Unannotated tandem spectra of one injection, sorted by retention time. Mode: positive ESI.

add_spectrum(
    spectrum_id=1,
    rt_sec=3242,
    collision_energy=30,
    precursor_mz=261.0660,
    x=np.array([90.948, 113.060, 113.964, 118.943, 135.946, 136.954, 141.959, 153.956, 158.974, 159.947, 159.970, 160.990, 177.957, 179.000, 189.993, 202.016, 217.988, 220.004]),
    intensity=np.array([443, 454, 562, 509, 1406, 709, 2090, 1320, 1230, 933, 2107, 390, 10000, 1040, 499, 776, 1719, 1698])
)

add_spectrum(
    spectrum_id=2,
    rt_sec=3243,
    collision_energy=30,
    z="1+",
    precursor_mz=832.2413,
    x=np.array([81.945, 83.109, 91.058, 167.056, 239.095, 285.009, 299.063, 356.068, 359.028, 408.326]),
    intensity=np.array([3474, 3489, 7368, 5835, 7119, 5586, 10000, 4653, 4668, 3384])
)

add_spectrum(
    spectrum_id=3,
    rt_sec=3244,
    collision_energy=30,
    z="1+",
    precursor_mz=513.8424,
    x=np.array([77.074, 84.050, 89.061, 199.222, 336.803]),
    intensity=np.array([4343, 4414, 4355, 5571, 10000])
)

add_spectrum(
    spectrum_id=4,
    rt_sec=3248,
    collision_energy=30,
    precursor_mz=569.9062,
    x=np.array([55.523, 56.417, 56.660, 63.225, 91.593, 125.292, 251.385, 398.000, 422.806, 423.809]),
    intensity=np.array([1566, 1517, 1516, 1686, 10000, 1636, 2020, 2451, 8345, 2190])
)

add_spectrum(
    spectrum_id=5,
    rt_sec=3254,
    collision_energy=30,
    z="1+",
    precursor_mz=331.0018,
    x=np.array([98.985, 159.043, 174.992, 176.990, 215.891, 223.064, 225.040]),
    intensity=np.array([10000, 469, 731, 439, 415, 401, 425])
)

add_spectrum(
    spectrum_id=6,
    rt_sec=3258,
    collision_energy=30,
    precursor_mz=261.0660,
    x=np.array([90.948, 113.060, 113.964, 118.943, 135.946, 136.953, 141.959, 153.956, 158.975, 159.946, 159.969, 177.957, 179.001, 185.986, 189.993, 202.017, 217.988, 220.004]),
    intensity=np.array([427, 411, 504, 775, 1395, 592, 2937, 1393, 996, 1017, 2891, 10000, 1016, 619, 406, 1042, 2111, 1774])
)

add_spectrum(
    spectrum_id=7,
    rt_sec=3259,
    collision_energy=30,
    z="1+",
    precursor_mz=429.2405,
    x=np.array([67.960, 91.591, 111.543, 123.399, 143.447, 190.518, 279.727, 345.695]),
    intensity=np.array([3015, 10000, 3577, 3110, 3191, 3376, 2925, 3843])
)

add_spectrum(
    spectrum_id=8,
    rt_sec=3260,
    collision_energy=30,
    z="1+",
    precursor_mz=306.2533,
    x=np.array([55.055, 69.071, 70.074, 71.050, 111.117, 112.121, 113.124, 199.170, 200.173, 201.175]),
    intensity=np.array([241, 4158, 1726, 306, 10000, 8027, 889, 343, 674, 205])
)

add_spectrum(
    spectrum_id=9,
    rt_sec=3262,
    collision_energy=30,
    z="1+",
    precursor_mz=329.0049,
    x=np.array([98.985, 159.042, 160.918, 174.992, 176.990]),
    intensity=np.array([10000, 645, 246, 757, 395])
)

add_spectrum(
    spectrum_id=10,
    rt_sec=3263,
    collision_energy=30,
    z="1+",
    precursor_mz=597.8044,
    x=np.array([163.887, 273.247, 426.767, 474.274]),
    intensity=np.array([8540, 9644, 8452, 10000])
)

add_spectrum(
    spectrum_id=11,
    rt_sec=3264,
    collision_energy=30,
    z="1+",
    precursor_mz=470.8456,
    x=np.array([55.939, 74.903, 314.234, 443.099]),
    intensity=np.array([7739, 8423, 9507, 10000])
)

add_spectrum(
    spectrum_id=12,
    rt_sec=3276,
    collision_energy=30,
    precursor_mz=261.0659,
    x=np.array([90.948, 113.964, 118.943, 135.946, 136.954, 141.959, 153.956, 158.974, 159.947, 159.969, 160.990, 173.998, 177.957, 179.001, 189.993, 202.016, 217.988, 220.004]),
    intensity=np.array([383, 544, 492, 1312, 506, 1824, 1038, 1571, 1095, 2678, 449, 338, 10000, 1032, 792, 717, 2090, 1555])
)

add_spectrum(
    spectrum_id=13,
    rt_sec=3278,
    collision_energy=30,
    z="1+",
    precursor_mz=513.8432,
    x=np.array([52.973, 92.912, 108.959, 109.150, 192.062, 265.277]),
    intensity=np.array([6123, 6318, 7266, 7192, 6929, 10000])
)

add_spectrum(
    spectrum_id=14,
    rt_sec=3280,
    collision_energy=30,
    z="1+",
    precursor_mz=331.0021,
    x=np.array([69.925, 98.985, 104.080, 146.950, 159.980, 174.992, 176.990, 269.731]),
    intensity=np.array([262, 10000, 321, 317, 293, 654, 515, 336])
)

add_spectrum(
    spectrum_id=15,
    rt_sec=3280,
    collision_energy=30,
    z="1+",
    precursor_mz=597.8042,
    x=np.array([53.357, 61.734, 63.017, 67.843, 68.414, 91.592, 128.356, 169.326, 189.564, 195.968, 197.865, 215.614]),
    intensity=np.array([2617, 2607, 2844, 3013, 2900, 10000, 3838, 3228, 4478, 3262, 3569, 3696])
)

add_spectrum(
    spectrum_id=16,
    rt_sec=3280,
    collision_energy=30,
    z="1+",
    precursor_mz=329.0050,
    x=np.array([98.985, 159.042, 160.917, 174.992, 176.990]),
    intensity=np.array([10000, 713, 208, 831, 546])
)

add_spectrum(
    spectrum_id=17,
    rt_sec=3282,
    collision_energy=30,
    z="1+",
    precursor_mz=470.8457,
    x=np.array([52.460, 57.651, 63.445, 65.024, 65.643, 80.556, 83.453, 88.319, 91.588, 91.594, 119.178, 132.755, 217.895, 338.803, 367.465]),
    intensity=np.array([2356, 2554, 1790, 2258, 2012, 2498, 2277, 2025, 3948, 10000, 2404, 2244, 2837, 4795, 2634])
)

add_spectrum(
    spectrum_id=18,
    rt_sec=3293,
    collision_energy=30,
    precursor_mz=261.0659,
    x=np.array([90.948, 113.060, 116.053, 118.943, 135.946, 136.953, 141.959, 153.957, 158.975, 159.947, 159.969, 177.957, 179.000, 185.985, 189.993, 202.017, 217.988, 220.004]),
    intensity=np.array([339, 405, 396, 463, 1296, 613, 1974, 1096, 1257, 913, 2469, 10000, 905, 358, 632, 913, 2068, 1644])
)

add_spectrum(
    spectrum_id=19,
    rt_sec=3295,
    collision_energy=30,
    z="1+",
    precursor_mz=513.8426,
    x=np.array([62.186, 62.968, 82.752, 85.803, 88.666, 89.560, 89.599, 91.588, 91.593, 163.421, 173.580, 286.085, 361.606]),
    intensity=np.array([2180, 1685, 1732, 2043, 2026, 1981, 2186, 2003, 10000, 2085, 1980, 2072, 2097])
)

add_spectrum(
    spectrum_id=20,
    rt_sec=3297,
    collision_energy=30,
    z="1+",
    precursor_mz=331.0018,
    x=np.array([98.985, 111.979, 119.120, 159.042, 176.990, 211.772, 223.064, 328.828]),
    intensity=np.array([10000, 355, 384, 606, 695, 461, 1002, 488])
)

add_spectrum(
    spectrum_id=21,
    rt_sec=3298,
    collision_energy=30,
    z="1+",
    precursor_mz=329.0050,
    x=np.array([98.985, 159.042, 160.917, 174.993, 176.989]),
    intensity=np.array([10000, 681, 374, 1014, 463])
)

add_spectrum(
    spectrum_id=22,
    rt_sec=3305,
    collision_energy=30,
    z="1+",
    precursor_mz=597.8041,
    x=np.array([62.358, 91.591, 91.651, 116.771, 243.254, 312.298, 529.597]),
    intensity=np.array([1826, 10000, 2097, 2291, 2061, 2079, 2463])
)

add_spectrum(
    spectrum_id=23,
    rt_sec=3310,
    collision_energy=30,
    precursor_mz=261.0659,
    x=np.array([113.964, 118.943, 135.946, 136.953, 141.959, 153.956, 157.123, 158.974, 159.947, 159.969, 160.990, 177.957, 179.001, 185.985, 189.993, 202.017, 217.988, 220.004]),
    intensity=np.array([604, 366, 1187, 586, 2322, 1274, 362, 1385, 722, 2764, 360, 10000, 813, 610, 627, 742, 1925, 1514])
)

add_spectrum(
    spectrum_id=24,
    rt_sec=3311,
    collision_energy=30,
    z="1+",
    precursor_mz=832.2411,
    x=np.array([91.058, 108.049, 239.096, 285.013, 299.062, 355.069, 359.032, 509.008, 527.052]),
    intensity=np.array([4937, 4153, 5181, 5693, 10000, 9614, 4382, 5767, 4177])
)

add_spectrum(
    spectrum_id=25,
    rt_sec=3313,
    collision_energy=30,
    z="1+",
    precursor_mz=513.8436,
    x=np.array([51.836, 55.333, 56.930, 72.111, 75.964, 91.591, 158.592, 171.340, 176.695, 333.684]),
    intensity=np.array([3811, 3765, 4272, 4023, 4656, 10000, 6147, 5703, 4680, 5337])
)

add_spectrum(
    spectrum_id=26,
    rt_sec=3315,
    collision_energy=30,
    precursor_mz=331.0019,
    x=np.array([98.985, 159.042, 174.993, 176.989, 223.063, 225.043]),
    intensity=np.array([10000, 592, 461, 953, 472, 561])
)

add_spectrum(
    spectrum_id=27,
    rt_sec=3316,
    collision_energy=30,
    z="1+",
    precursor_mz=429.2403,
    x=np.array([65.348, 90.498, 91.593, 169.395, 211.537, 225.697, 327.081]),
    intensity=np.array([2416, 2812, 10000, 3093, 3171, 2937, 5049])
)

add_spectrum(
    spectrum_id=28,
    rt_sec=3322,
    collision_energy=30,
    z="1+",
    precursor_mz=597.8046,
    x=np.array([52.603, 54.472, 61.683, 70.702, 89.597, 91.591, 119.062, 147.311, 348.305]),
    intensity=np.array([1764, 1609, 1904, 1747, 2108, 10000, 2354, 2178, 2085])
)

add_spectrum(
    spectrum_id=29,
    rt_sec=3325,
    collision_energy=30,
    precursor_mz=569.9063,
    x=np.array([297.360, 336.803, 358.963, 422.801, 423.805, 485.815]),
    intensity=np.array([1643, 1708, 1819, 10000, 2588, 2935])
)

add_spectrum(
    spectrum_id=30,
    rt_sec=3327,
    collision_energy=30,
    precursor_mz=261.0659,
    x=np.array([90.948, 113.964, 118.943, 135.946, 136.953, 141.959, 153.956, 158.975, 159.947, 159.969, 160.990, 177.957, 179.000, 185.985, 189.993, 202.016, 217.988, 220.004]),
    intensity=np.array([426, 593, 599, 1414, 681, 2344, 1217, 1421, 994, 2964, 505, 10000, 887, 565, 601, 1100, 2076, 1974])
)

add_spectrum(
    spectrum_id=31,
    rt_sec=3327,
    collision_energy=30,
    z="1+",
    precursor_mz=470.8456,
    x=np.array([79.907, 269.117, 281.295, 380.341]),
    intensity=np.array([8091, 8203, 9385, 10000])
)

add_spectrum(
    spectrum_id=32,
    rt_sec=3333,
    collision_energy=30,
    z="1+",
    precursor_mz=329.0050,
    x=np.array([98.985, 116.995, 159.042, 160.918, 174.992, 176.990]),
    intensity=np.array([10000, 270, 905, 367, 994, 429])
)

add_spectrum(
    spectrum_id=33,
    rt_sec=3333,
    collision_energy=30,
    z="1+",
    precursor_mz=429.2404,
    x=np.array([100.907, 164.810, 196.814, 213.112, 327.078, 382.131, 410.265]),
    intensity=np.array([8853, 7495, 9727, 9224, 9668, 10000, 7964])
)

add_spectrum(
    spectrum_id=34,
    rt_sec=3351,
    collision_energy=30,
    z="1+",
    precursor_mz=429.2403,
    x=np.array([113.872, 177.097, 182.882, 195.229, 214.115, 225.205, 327.080]),
    intensity=np.array([9458, 9072, 8442, 9150, 8940, 9146, 10000])
)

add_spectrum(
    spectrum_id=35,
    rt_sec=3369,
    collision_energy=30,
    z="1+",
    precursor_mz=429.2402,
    x=np.array([90.968, 108.013, 195.981, 327.078, 365.164]),
    intensity=np.array([7520, 7466, 8340, 10000, 9712])
)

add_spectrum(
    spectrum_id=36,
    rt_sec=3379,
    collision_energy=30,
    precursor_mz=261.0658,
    x=np.array([90.948, 113.964, 118.943, 135.946, 136.953, 141.959, 153.956, 157.123, 158.975, 159.947, 159.969, 177.957, 179.001, 189.993, 202.017, 217.988, 220.004, 221.048]),
    intensity=np.array([448, 532, 508, 1306, 447, 2046, 1127, 442, 1486, 945, 2737, 10000, 1206, 610, 1075, 2238, 1891, 461])
)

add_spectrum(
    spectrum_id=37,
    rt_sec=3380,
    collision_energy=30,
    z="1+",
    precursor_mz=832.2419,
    x=np.array([73.047, 87.894, 91.058, 97.100, 167.056, 225.043, 239.095, 262.770, 285.010, 299.063, 332.727, 355.069, 359.027, 382.266, 427.195, 485.454, 687.837, 736.685]),
    intensity=np.array([2776, 2289, 4583, 2505, 2505, 3652, 8340, 2812, 3147, 7524, 3164, 10000, 5312, 2622, 2634, 2856, 2666, 2656])
)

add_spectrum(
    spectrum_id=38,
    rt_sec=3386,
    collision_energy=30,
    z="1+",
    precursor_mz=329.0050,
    x=np.array([98.985, 116.995, 159.042, 174.993, 176.990]),
    intensity=np.array([10000, 282, 793, 965, 429])
)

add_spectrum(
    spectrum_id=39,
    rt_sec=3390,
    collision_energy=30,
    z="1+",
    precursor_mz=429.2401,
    x=np.array([60.988, 89.084, 140.025, 256.048, 308.103, 327.079]),
    intensity=np.array([5073, 5479, 6108, 6318, 7222, 10000])
)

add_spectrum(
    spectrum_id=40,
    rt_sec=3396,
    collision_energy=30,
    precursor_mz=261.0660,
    x=np.array([90.948, 113.060, 113.964, 118.943, 135.946, 136.953, 141.959, 153.956, 158.975, 159.947, 159.969, 177.957, 179.000, 185.986, 189.993, 202.016, 217.988, 220.004]),
    intensity=np.array([424, 378, 477, 428, 1421, 586, 2407, 1298, 1400, 922, 2805, 10000, 969, 453, 674, 889, 2000, 1672])
)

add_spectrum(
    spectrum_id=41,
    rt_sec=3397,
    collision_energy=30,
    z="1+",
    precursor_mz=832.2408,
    x=np.array([73.047, 91.058, 253.986, 285.008, 299.063, 355.069, 651.846, 696.915, 786.234]),
    intensity=np.array([4736, 4543, 4409, 5225, 10000, 5728, 5244, 6050, 5625])
)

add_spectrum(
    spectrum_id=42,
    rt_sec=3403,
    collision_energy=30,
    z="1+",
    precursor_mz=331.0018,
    x=np.array([57.019, 59.019, 94.910, 98.985, 159.042, 174.993, 176.990, 223.065]),
    intensity=np.array([296, 298, 347, 10000, 623, 598, 797, 919])
)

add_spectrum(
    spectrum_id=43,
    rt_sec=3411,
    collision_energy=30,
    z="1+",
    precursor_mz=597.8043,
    x=np.array([89.977, 102.130, 121.127, 128.971]),
    intensity=np.array([10000, 9814, 8887, 9263])
)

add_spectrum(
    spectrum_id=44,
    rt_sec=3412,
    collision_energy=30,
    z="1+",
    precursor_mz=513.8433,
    x=np.array([51.191, 56.739, 69.737, 71.873, 75.641, 91.590, 91.596, 93.786, 107.156, 257.389, 336.806, 340.799, 378.858]),
    intensity=np.array([2932, 2935, 3044, 2961, 3545, 10000, 7236, 3540, 3210, 3271, 5020, 5020, 3882])
)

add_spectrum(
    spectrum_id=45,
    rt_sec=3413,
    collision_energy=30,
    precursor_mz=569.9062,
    x=np.array([74.946, 80.090, 89.061, 155.155, 321.821, 326.872, 398.296, 405.023, 409.792, 422.803, 485.814]),
    intensity=np.array([1458, 1637, 2124, 1846, 1790, 1849, 1854, 2257, 1932, 10000, 2705])
)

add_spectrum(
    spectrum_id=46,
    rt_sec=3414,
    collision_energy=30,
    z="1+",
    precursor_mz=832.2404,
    x=np.array([67.082, 91.058, 142.128, 167.056, 180.974, 239.095, 299.062, 336.393, 355.070, 442.391]),
    intensity=np.array([3279, 4377, 2893, 8662, 2800, 7954, 7739, 3052, 10000, 3281])
)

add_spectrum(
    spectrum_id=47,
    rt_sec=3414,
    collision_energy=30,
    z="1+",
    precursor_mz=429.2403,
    x=np.array([54.084, 56.049, 64.948, 85.887, 260.106]),
    intensity=np.array([8276, 8647, 8247, 7798, 10000])
)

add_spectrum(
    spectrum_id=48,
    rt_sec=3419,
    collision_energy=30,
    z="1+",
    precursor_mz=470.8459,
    x=np.array([73.283, 91.592, 96.428, 97.523, 102.565, 102.656, 103.331, 107.781, 122.809, 159.700, 309.955, 338.804]),
    intensity=np.array([3965, 8022, 3684, 4685, 3804, 3706, 4111, 3752, 4197, 4077, 5029, 10000])
)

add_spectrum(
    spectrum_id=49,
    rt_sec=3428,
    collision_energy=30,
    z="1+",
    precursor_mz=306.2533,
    x=np.array([69.071, 70.074, 71.050, 111.117, 112.121, 113.124, 199.170, 200.173]),
    intensity=np.array([3835, 1796, 259, 10000, 8403, 761, 338, 770])
)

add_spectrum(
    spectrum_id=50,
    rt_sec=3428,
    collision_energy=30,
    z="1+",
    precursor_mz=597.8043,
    x=np.array([119.021, 285.700, 364.347, 390.292]),
    intensity=np.array([7368, 8306, 10000, 8726])
)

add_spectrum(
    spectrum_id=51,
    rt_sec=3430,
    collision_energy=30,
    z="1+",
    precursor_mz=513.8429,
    x=np.array([273.250, 426.802, 438.414, 455.095, 505.326]),
    intensity=np.array([4175, 10000, 4294, 4106, 5254])
)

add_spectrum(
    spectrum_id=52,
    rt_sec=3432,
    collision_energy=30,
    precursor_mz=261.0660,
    x=np.array([113.964, 118.943, 135.946, 136.954, 141.959, 153.956, 158.975, 159.947, 159.970, 160.990, 177.957, 179.000, 185.985, 189.993, 202.016, 217.988, 220.004, 221.047]),
    intensity=np.array([450, 663, 1310, 813, 2695, 1514, 1295, 919, 3210, 493, 10000, 1177, 605, 514, 994, 1919, 1519, 427])
)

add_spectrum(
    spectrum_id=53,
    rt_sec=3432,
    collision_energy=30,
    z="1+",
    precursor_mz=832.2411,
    x=np.array([91.058, 210.116, 239.096, 277.059, 285.011, 299.062, 355.070, 357.244, 610.514]),
    intensity=np.array([6396, 2776, 9336, 3145, 4185, 10000, 4929, 3333, 3567])
)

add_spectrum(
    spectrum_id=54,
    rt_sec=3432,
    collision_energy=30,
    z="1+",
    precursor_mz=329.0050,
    x=np.array([98.985, 116.995, 159.042, 160.918, 174.992, 176.990]),
    intensity=np.array([10000, 217, 585, 395, 898, 363])
)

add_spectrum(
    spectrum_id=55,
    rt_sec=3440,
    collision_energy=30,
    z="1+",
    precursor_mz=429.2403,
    x=np.array([60.432, 62.590, 62.594, 74.724, 89.143, 91.594, 112.375, 123.612, 173.407, 221.347, 327.077]),
    intensity=np.array([2064, 2351, 2036, 2450, 2238, 10000, 2368, 2932, 2466, 2871, 5000])
)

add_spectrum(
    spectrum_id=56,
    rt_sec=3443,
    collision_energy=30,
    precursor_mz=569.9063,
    x=np.array([62.750, 90.660, 91.594, 235.860, 277.421, 336.802, 422.804]),
    intensity=np.array([1698, 2089, 9419, 2090, 2190, 2878, 10000])
)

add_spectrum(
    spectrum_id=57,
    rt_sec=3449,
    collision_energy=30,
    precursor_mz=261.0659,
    x=np.array([90.948, 113.964, 118.943, 135.946, 136.954, 141.959, 153.956, 158.975, 159.947, 159.970, 160.990, 177.957, 179.001, 185.985, 189.993, 202.016, 217.988, 220.004]),
    intensity=np.array([641, 790, 948, 1515, 899, 2786, 1730, 1431, 991, 3613, 730, 10000, 1209, 732, 523, 1121, 2147, 2019])
)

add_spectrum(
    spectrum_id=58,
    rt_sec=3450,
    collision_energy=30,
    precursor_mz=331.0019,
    x=np.array([98.985, 141.037, 159.042, 174.992, 176.989, 223.065]),
    intensity=np.array([10000, 357, 908, 557, 490, 471])
)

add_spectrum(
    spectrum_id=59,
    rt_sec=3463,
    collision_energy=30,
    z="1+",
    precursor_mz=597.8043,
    x=np.array([95.123, 109.887, 128.151, 364.816, 497.852, 565.358]),
    intensity=np.array([7505, 8242, 7827, 9487, 10000, 9873])
)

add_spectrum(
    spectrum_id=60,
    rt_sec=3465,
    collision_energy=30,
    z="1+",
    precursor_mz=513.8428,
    x=np.array([98.114, 304.010, 360.718, 426.800]),
    intensity=np.array([6201, 6245, 6816, 10000])
)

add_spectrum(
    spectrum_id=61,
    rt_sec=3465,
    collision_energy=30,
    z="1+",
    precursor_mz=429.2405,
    x=np.array([79.907, 94.121, 168.159, 327.078]),
    intensity=np.array([3284, 3604, 3545, 10000])
)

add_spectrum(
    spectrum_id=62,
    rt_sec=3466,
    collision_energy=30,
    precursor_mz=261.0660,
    x=np.array([90.948, 113.964, 118.943, 135.946, 136.953, 141.959, 153.956, 158.975, 159.947, 159.970, 160.990, 177.957, 179.001, 185.985, 202.016, 208.004, 217.988, 220.004]),
    intensity=np.array([388, 672, 684, 1550, 893, 2335, 1499, 1132, 880, 3010, 468, 10000, 1205, 451, 1236, 393, 1765, 1973])
)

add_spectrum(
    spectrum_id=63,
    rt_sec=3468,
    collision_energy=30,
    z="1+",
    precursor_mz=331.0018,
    x=np.array([82.892, 98.985, 149.024, 176.990, 200.163, 223.064]),
    intensity=np.array([292, 10000, 371, 440, 368, 451])
)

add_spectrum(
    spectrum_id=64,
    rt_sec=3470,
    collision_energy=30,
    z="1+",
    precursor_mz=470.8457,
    x=np.array([57.039, 57.914, 88.889, 288.207, 355.910]),
    intensity=np.array([7715, 7314, 8394, 10000, 9180])
)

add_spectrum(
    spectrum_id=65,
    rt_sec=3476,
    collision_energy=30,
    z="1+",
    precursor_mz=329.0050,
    x=np.array([98.985, 116.995, 159.042, 160.917, 174.992, 176.990, 202.964]),
    intensity=np.array([10000, 236, 1002, 428, 1068, 356, 232])
)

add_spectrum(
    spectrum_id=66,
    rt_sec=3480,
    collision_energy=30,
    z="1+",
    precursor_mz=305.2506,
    x=np.array([69.071, 70.074, 111.117, 112.121, 199.170, 200.173]),
    intensity=np.array([3091, 368, 10000, 2026, 596, 248])
)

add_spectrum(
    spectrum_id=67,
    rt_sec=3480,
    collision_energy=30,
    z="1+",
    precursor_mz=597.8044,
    x=np.array([63.267, 76.115, 80.300, 85.711, 91.590, 91.596, 95.237, 99.842, 100.078, 146.868, 195.261, 481.822]),
    intensity=np.array([2686, 2683, 2908, 2634, 10000, 6143, 2822, 2944, 3228, 2749, 3411, 3987])
)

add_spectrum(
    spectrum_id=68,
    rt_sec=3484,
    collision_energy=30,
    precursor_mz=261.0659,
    x=np.array([90.948, 113.964, 118.943, 135.946, 136.954, 141.959, 153.956, 158.975, 159.947, 159.969, 160.990, 177.957, 179.000, 185.984, 189.993, 202.017, 217.988, 220.004]),
    intensity=np.array([485, 585, 815, 1912, 864, 2930, 1523, 1331, 781, 3032, 540, 10000, 1141, 589, 512, 1058, 1938, 1962])
)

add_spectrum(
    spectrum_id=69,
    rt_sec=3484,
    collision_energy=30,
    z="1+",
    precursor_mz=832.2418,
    x=np.array([76.985, 91.058, 104.910, 239.095, 299.063, 299.364, 355.068, 359.030, 469.420, 506.233, 669.432]),
    intensity=np.array([2522, 4983, 2849, 3948, 10000, 3088, 4111, 3789, 3423, 3196, 3103])
)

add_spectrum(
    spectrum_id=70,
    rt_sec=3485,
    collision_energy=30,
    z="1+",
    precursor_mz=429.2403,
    x=np.array([98.984, 107.943, 176.195, 373.820]),
    intensity=np.array([8359, 9917, 10000, 9810])
)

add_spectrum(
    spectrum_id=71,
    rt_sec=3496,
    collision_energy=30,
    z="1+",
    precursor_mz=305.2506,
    x=np.array([69.071, 70.074, 71.050, 111.117, 112.121, 199.170, 200.173]),
    intensity=np.array([3098, 372, 211, 10000, 2148, 648, 260])
)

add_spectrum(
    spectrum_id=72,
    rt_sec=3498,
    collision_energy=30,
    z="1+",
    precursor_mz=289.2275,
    x=np.array([57.071, 69.071, 70.074, 71.050, 83.086, 84.090, 89.061, 97.101, 111.117, 112.121, 113.124, 171.138, 200.172, 279.214]),
    intensity=np.array([374, 6763, 3208, 345, 285, 222, 249, 252, 10000, 7881, 950, 279, 236, 225])
)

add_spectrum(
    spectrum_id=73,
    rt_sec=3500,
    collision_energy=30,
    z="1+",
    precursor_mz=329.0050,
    x=np.array([98.985, 159.042, 160.918, 174.993, 176.989]),
    intensity=np.array([10000, 698, 326, 851, 371])
)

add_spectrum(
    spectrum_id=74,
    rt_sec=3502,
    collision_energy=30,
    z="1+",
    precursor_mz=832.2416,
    x=np.array([83.976, 91.058, 187.068, 225.043, 239.096, 253.016, 285.008, 299.064, 355.071, 359.030, 522.391, 523.162]),
    intensity=np.array([3779, 8247, 4307, 4543, 5137, 4204, 4219, 6074, 10000, 4351, 4373, 4553])
)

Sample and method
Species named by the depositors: Reticulitermes speratus
Acquired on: Q Exactive
Run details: isolate: QF_MT548; tissue: Queen food; organism: Reticulitermes speratus
